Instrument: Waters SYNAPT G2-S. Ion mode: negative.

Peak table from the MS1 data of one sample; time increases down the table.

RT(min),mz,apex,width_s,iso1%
13.81,322.913,6.9e2,17,-
13.81,608.807,5.6e2,9,-
13.81,672.816,4.4e2,7,-
13.81,612.783,4.3e2,9,-
13.82,358.874,1.1e3,11,-
13.82,468.853,1.0e3,14,-
13.82,536.840,8.6e2,14,-
13.82,178.933,6.0e2,10,-
13.82,465.854,5.8e2,10,-
13.82,300.903,5.5e2,11,-
13.82,241.910,4.4e2,5,-
13.82,732.785,4.0e2,9,-
13.84,450.881,1.1e3,14,-
13.84,272.883,1.1e3,11,-
13.84,254.925,1.0e3,24,-
13.84,323.220,6.2e2,21,-
13.84,664.797,4.7e2,10,-
13.84,654.838,4.4e2,7,-
13.84,428.862,4.1e2,9,-
13.86,400.866,1.2e3,11,-
13.86,430.838,9.5e2,10,-
13.86,592.833,5.9e2,13,-
13.86,470.850,5.4e2,11,-
13.86,154.948,5.2e2,10,-
13.86,368.888,4.7e2,13,-
13.86,686.777,4.6e2,9,-
13.86,352.828,4.5e2,7,-
13.86,426.861,4.0e2,14,-
13.88,224.938,1.1e3,11,-
13.88,512.849,1.0e3,9,-
13.88,228.893,8.1e2,9,-
13.88,604.827,6.4e2,21,-
13.88,248.908,6.3e2,10,-
13.88,402.862,5.9e2,13,-
13.88,161.908,4.5e2,6,-
13.88,538.833,4.4e2,10,-
13.88,186.939,4.3e2,12,-
13.88,316.871,4.2e2,7,-
13.88,172.886,4.0e2,4,-
13.89,596.811,1.1e3,8,-
13.89,292.925,8.5e2,10,-
13.89,244.888,8.5e2,9,-
13.89,218.982,7.8e2,6,-
13.89,132.868,7.7e2,8,-
13.89,226.877,7.2e2,10,-
13.89,195.906,5.8e2,12,-
13.89,186.929,5.7e2,13,-
13.89,648.824,4.7e2,9,-
13.89,239.913,4.7e2,10,-
13.89,329.882,4.3e2,12,-
13.91,268.868,1.3e3,11,-
13.91,360.912,9.5e2,10,-
13.91,530.825,8.4e2,8,-
13.91,200.881,8.2e2,9,-
13.91,492.810,5.1e2,7,-
13.91,235.908,5.0e2,6,-
13.91,428.897,4.9e2,11,-
13.91,132.906,4.6e2,14,-
13.94,332.880,1.7e3,13,-
13.94,576.860,1.2e3,8,-
13.94,528.823,1.1e3,10,-
13.94,360.875,7.1e2,26,-
13.94,580.838,5.8e2,10,-
13.94,343.993,5.1e2,11,-
13.96,260.916,1.8e3,23,-
13.96,330.898,1.7e3,21,-
13.96,526.846,1.6e3,11,-
13.96,257.918,1.0e3,22,-
13.96,362.872,8.7e2,15,-
13.96,594.833,8.2e2,10,-
13.96,464.833,7.6e2,15,-
13.96,484.819,5.3e2,18,-
13.96,193.908,4.9e2,11,-
13.97,394.849,1.6e3,11,-
13.97,522.826,1.5e3,5,-
13.97,196.906,1.3e3,14,-
13.97,449.846,1.3e3,4,-
13.97,328.858,1.2e3,7,-
13.97,460.856,1.2e3,11,-
13.97,280.858,1.0e3,12,-
13.97,598.766,9.7e2,6,-
13.97,496.772,8.9e2,6,-
13.97,422.846,8.9e2,10,-
13.97,656.804,8.2e2,10,-
13.97,262.912,7.8e2,18,-
13.97,528.842,7.6e2,6,-
13.97,132.927,7.3e2,13,-
13.97,236.884,7.0e2,4,-
13.97,284.267,6.6e2,24,-
13.97,566.755,5.6e2,8,-
13.97,282.874,4.5e2,10,-
13.99,536.802,1.9e3,6,-
13.99,476.832,1.8e3,6,-
13.99,174.863,1.8e3,5,-
13.99,608.782,1.6e3,4,-
13.99,280.892,1.6e3,5,-
13.99,326.879,1.5e3,5,-
13.99,614.726,1.5e3,4,-
13.99,390.839,1.4e3,5,-
13.99,474.808,1.4e3,4,45
